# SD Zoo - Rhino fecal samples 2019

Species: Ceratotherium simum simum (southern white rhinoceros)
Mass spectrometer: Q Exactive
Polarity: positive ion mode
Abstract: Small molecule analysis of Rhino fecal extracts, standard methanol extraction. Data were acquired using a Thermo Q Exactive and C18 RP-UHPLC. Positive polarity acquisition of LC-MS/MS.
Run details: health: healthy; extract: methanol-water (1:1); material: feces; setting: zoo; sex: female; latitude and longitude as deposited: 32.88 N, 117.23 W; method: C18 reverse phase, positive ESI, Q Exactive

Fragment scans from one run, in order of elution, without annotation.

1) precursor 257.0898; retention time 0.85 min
[140.0685,1000]
[257.0896,485]
[91.1237,68]
[134.9469,66]

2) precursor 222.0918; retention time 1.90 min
[222.0920,1000]
[58.0656,200]
[102.0917,154]
[123.1169,133]
[136.1119,93]
[87.0443,68]
[178.1232,67]
[62.0605,63]

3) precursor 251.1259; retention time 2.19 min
[251.1255,1000]
[91.0544,200]
[158.1178,112]
[237.0785,110]
[100.0758,102]
[233.0933,96]
[105.0749,59]
[78.9044,55]
[64.0950,54]
[123.0801,54]
[84.0987,53]

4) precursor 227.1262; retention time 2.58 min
[227.1258,1000]
[199.0875,515]
[90.9768,241]
[196.8288,68]
[152.9216,60]
[80.0124,50]

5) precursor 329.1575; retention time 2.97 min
[265.0861,1000]
[247.0755,525]
[293.0806,453]
[237.0903,263]
[311.0915,207]
[123.0427,99]
[197.0793,68]
[238.0925,68]
[225.0550,68]
[266.0902,60]
[181.0836,56]
[255.1208,55]
[294.0855,53]
[324.9028,50]
[307.8107,48]
[312.0948,48]
[107.0490,46]
[80.0233,35]
[50.0757,33]

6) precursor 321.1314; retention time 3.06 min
[321.1318,1000]
[299.1155,103]
[317.1278,52]
[281.1064,42]
[278.7162,26]
[272.7512,25]
[89.0266,24]
[65.0231,22]
[197.2028,21]

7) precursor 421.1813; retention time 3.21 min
[233.0764,1000]
[383.1656,223]
[401.1761,104]
[251.0874,66]
[234.0802,44]
[125.0962,40]
[377.1426,30]
[189.1116,26]
[355.1718,25]
[384.1672,22]
[97.1015,21]
[337.1589,21]

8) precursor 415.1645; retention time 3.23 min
[245.0700,1000]
[263.0807,590]
[415.1639,318]
[227.0596,290]
[246.0738,52]
[264.0838,28]

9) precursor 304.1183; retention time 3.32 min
[258.1113,1000]
[257.1290,874]
[304.1177,597]
[229.1340,189]
[230.1184,169]
[286.1055,141]
[164.0712,93]
[285.1216,71]
[216.1014,65]
[138.0910,62]
[230.1381,51]
[259.1153,50]
[111.0439,43]
[259.1421,40]
[122.0603,38]
[212.1062,34]
[129.0541,26]
[230.0803,25]
[244.0989,25]
[202.1229,25]
[182.0817,24]
[124.0758,23]
[190.0874,23]
[202.0865,23]
[139.0380,23]
[240.1056,22]

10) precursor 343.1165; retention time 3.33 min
[343.1194,1000]
[325.1157,656]
[281.1264,289]
[100.0756,130]
[210.7964,98]
[324.1822,94]
[301.0885,84]
[106.0919,73]
[58.9563,58]

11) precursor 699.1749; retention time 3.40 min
[387.0763,1000]
[369.0655,751]
[343.0867,392]
[325.0748,363]
[388.0785,142]
[249.0437,60]
[413.8606,54]
[634.1715,52]
[265.9842,45]
[63.0953,43]
[288.2984,42]

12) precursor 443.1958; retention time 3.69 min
[259.0855,1000]
[277.0961,809]
[443.1944,335]
[241.0749,263]
[260.0889,79]
[278.0999,49]
[302.1961,46]
[160.0976,37]
[223.0650,35]
[140.0709,24]
[123.0420,20]

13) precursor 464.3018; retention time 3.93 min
[464.3017,1000]
[152.0569,110]
[223.2093,54]
[148.5445,46]
[97.1385,45]
[77.2548,45]
[129.5836,45]
[81.3919,44]
[87.8430,43]
[130.7121,43]
[64.4405,38]
[69.6034,37]
[52.5376,33]

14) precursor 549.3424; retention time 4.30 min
[300.1833,1000]
[299.1754,484]
[549.3464,207]
[301.1878,94]
[425.2679,88]
[424.2587,76]
[426.2698,33]
[262.1629,30]

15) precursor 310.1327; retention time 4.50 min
[287.1167,1000]
[305.1274,988]
[269.1061,457]
[239.0952,113]
[231.0912,82]
[251.0961,81]
[213.0802,79]
[288.1206,71]
[306.1306,68]
[257.1066,67]
[81.0701,28]
[270.1100,26]
[123.1168,21]

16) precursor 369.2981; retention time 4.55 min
[369.2988,1000]
[123.0416,102]
[209.0785,97]
[181.0834,91]
[351.0861,59]
[53.9183,56]
[65.8918,52]

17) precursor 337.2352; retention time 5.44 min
[337.2354,1000]
[64.9778,111]
[319.1865,75]
[79.0231,52]
[62.9212,47]

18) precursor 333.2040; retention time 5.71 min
[333.2041,1000]
[88.0961,57]
[311.7559,57]
[135.0805,56]

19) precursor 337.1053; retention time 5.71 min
[337.1050,1000]
[123.0415,48]
[321.1466,31]
[193.8911,30]
[64.9780,29]
[125.9505,26]

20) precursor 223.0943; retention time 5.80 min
[223.0938,1000]
[199.9968,296]
[163.1489,229]
[96.8580,213]
[202.9322,192]
[122.1208,185]
[67.0547,180]

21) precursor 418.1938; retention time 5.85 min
[395.1785,1000]
[377.1679,797]
[299.1901,345]
[317.2009,186]
[295.1954,160]
[188.9748,143]
[313.2050,139]
[170.9644,108]
[396.1803,107]
[56.9654,89]
[413.1887,59]
[90.9770,58]
[341.3678,57]
[378.1741,56]
[291.9876,53]
[386.9455,53]
[205.9964,52]
[59.9299,50]
[65.9127,45]
[64.0852,43]

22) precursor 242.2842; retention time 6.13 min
[242.2847,1000]
[82.5392,50]
[71.0860,49]
[146.0450,48]
[112.5683,46]
[66.7987,45]
[91.5675,43]
[58.6915,42]
[77.1476,41]
[68.1320,40]

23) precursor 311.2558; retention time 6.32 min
[311.2557,1000]
[123.0418,196]
[237.1096,122]
[181.0840,99]
[179.0681,67]
[253.1059,62]
[300.1044,31]
[58.8906,24]

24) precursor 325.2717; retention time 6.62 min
[325.2718,1000]
[123.0417,179]
[237.1105,113]
[171.0143,90]
[181.0838,84]
[267.1219,79]
[179.0683,78]
[166.9403,65]
[159.9443,62]
[249.7424,61]
[118.1536,60]
[116.9447,54]

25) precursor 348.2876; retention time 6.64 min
[348.2899,1000]
[196.7970,79]
[124.8654,71]
[237.8120,68]
[306.9619,67]
[332.0260,65]
[258.7627,65]
[186.9944,64]
[239.7929,64]
[137.8248,62]
[53.9072,61]

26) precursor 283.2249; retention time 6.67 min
[283.2247,1000]
[209.0770,105]
[123.0415,95]
[221.9128,68]
[69.0703,66]
[244.7861,61]
[252.1154,57]
[62.9646,49]
[78.1057,47]
[50.9921,46]
[68.0129,46]

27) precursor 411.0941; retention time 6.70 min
[411.0947,1000]
[149.0966,134]
[139.1039,55]
[147.9005,49]
[217.9588,48]
[179.0691,45]

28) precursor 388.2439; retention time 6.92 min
[388.2442,1000]
[358.2336,623]
[62.9823,450]
[340.2237,80]
[359.2365,78]
[370.2332,47]
[267.7747,29]
[137.8524,29]
[206.2273,29]
[86.8679,27]
[187.1739,26]

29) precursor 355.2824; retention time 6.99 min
[355.2828,1000]
[123.0420,112]
[209.0784,66]
[134.8949,49]
[53.9109,47]

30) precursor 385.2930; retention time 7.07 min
[385.2935,1000]
[123.0417,102]
[137.0577,43]
[237.1102,41]
[317.2063,40]
[197.0781,36]
[324.3264,32]
[179.0690,26]
[311.1460,25]
[217.1022,22]
[181.0842,19]
[193.9878,17]
[51.0767,15]

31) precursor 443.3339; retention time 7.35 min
[443.3351,1000]
[123.0417,138]
[145.8536,49]
[328.6835,40]
[111.0811,38]
[136.8208,38]
[197.0786,36]

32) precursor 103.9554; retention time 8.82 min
[62.9295,1000]
[58.0657,82]

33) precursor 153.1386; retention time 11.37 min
[153.1387,1000]
[111.0804,212]
[95.0492,71]
[142.0272,50]
[75.9199,49]

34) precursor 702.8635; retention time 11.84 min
[226.9517,1000]
[158.9643,625]
[90.9767,492]
[362.9261,120]
[294.9391,28]

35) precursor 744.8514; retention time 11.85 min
[200.9524,1000]
[64.9778,441]
[336.9274,185]
[226.9517,52]
[158.9645,51]
[404.9141,50]
[90.9768,31]
[615.1350,29]
[364.2310,28]
[100.1177,27]
[118.9934,26]
[62.9099,21]

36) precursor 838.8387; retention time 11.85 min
[226.9516,1000]
[158.9644,343]
[90.9768,237]
[362.9258,137]
[430.9157,104]
[775.7094,65]
[421.3716,56]
[722.0121,53]
[170.1824,49]
[137.0556,45]
[99.9231,43]
[51.9974,40]
